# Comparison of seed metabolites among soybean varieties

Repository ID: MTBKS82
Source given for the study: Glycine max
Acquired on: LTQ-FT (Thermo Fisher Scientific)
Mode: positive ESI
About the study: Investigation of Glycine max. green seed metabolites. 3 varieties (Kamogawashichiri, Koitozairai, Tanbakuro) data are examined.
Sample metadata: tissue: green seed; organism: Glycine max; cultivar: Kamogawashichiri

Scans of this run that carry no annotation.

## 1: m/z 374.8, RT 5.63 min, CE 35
290.8 999
308.1 67

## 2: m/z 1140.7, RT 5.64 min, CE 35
914.7 20
1010.6 51
1011.7 25
1053.7 42
1054.7 24
1081.6 999
1082.7 613
1083.7 284
1084.8 51
1091.9 21
1111.8 25
1121.7 404
1122.8 238
1123.7 95
1124.8 25

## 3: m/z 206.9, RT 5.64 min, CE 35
123.0 999

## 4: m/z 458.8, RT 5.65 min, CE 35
206.9 164
290.8 999
374.6 253

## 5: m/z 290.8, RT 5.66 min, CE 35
123.1 33
206.9 999
208.0 28

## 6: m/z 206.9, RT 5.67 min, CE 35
122.9 999

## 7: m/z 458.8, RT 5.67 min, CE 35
206.9 169
290.8 999
374.6 244

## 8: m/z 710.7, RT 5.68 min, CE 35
290.8 106
374.5 29
458.5 300
542.5 999
543.6 39
624.5 36
626.3 256

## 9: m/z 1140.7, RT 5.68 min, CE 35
879.6 22
914.5 29
1010.6 39
1011.7 31
1053.6 22
1054.8 23
1081.7 999
1082.7 547
1083.7 242
1084.8 55
1121.7 408
1122.7 229
1123.7 110
1124.8 29

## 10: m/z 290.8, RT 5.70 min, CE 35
123.1 31
206.9 999

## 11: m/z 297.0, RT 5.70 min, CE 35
251.1 999

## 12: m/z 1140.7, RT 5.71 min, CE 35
1010.7 43
1053.7 28
1054.7 29
1081.7 999
1082.7 538
1083.7 191
1084.7 57
1111.6 31
1121.7 351
1122.7 209
1123.8 86
1124.7 24

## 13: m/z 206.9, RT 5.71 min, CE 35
123.0 999

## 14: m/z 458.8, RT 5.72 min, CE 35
150.1 38
175.2 63
206.9 102
213.2 94
247.9 312
251.2 128
285.0 57
290.9 999
291.9 26
328.0 24
348.1 56
374.1 82
375.0 357
413.0 57
418.0 85
421.1 326
422.1 120
423.1 102

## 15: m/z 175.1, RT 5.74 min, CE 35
60.1 496
70.2 71
72.2 29
112.2 46
114.2 36
115.0 29
116.1 488
117.2 25
130.1 342
131.2 21
140.1 37
157.1 620
158.2 999
159.2 69

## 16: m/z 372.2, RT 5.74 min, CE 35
154.2 108
198.2 999
199.2 72

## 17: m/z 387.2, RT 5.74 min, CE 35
196.2 110
213.1 999
214.2 23
253.1 31

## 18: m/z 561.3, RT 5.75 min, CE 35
196.2 22
204.2 23
213.1 182
386.0 40
387.1 999
388.2 87
418.0 33
427.3 40
428.2 54
430.1 24

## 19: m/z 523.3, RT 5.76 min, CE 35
175.2 426
176.2 26
349.1 999
350.2 62
352.1 55
379.1 181
381.0 33
387.8 23
390.1 30
391.1 54

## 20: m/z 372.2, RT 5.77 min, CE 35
154.2 97
198.2 999
199.2 61

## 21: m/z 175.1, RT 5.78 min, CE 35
60.1 458
70.2 66
72.1 27
112.1 59
114.2 39
115.2 39
116.1 489
117.2 39
130.1 359
131.2 21
157.1 638
158.1 999
159.1 58

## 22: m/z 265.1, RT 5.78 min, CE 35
133.2 999

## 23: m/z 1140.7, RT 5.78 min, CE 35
1010.7 54
1011.7 33
1053.7 40
1054.5 33
1081.6 999
1082.7 496
1083.7 240
1084.7 38
1111.7 27
1121.7 328
1122.7 209
1123.7 87
1124.8 33

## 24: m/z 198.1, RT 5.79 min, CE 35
60.2 25
95.1 65
154.2 999
155.2 85

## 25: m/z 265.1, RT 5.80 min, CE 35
133.1 999

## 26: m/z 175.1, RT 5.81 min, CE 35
60.1 517
70.1 58
112.2 59
114.2 52
115.4 37
116.1 498
130.2 373
131.2 25
140.2 32
157.2 722
158.2 999
159.3 77

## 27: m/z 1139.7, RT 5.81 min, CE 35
1010.6 53
1011.6 35
1053.8 46
1054.8 22
1081.7 999
1082.7 501
1083.7 212
1084.6 66
1112.2 21
1121.7 404
1122.7 216
1123.7 115
1124.7 31

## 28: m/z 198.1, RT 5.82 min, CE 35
60.1 23
95.1 70
154.2 999
155.2 86

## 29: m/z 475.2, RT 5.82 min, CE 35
133.0 131
151.3 131
173.3 415
247.4 545
286.4 97
287.2 389
288.1 447
289.2 353
342.3 755
343.3 999
377.4 345
378.0 280
385.3 333
413.5 522
459.6 117

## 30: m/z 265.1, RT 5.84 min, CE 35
133.1 999
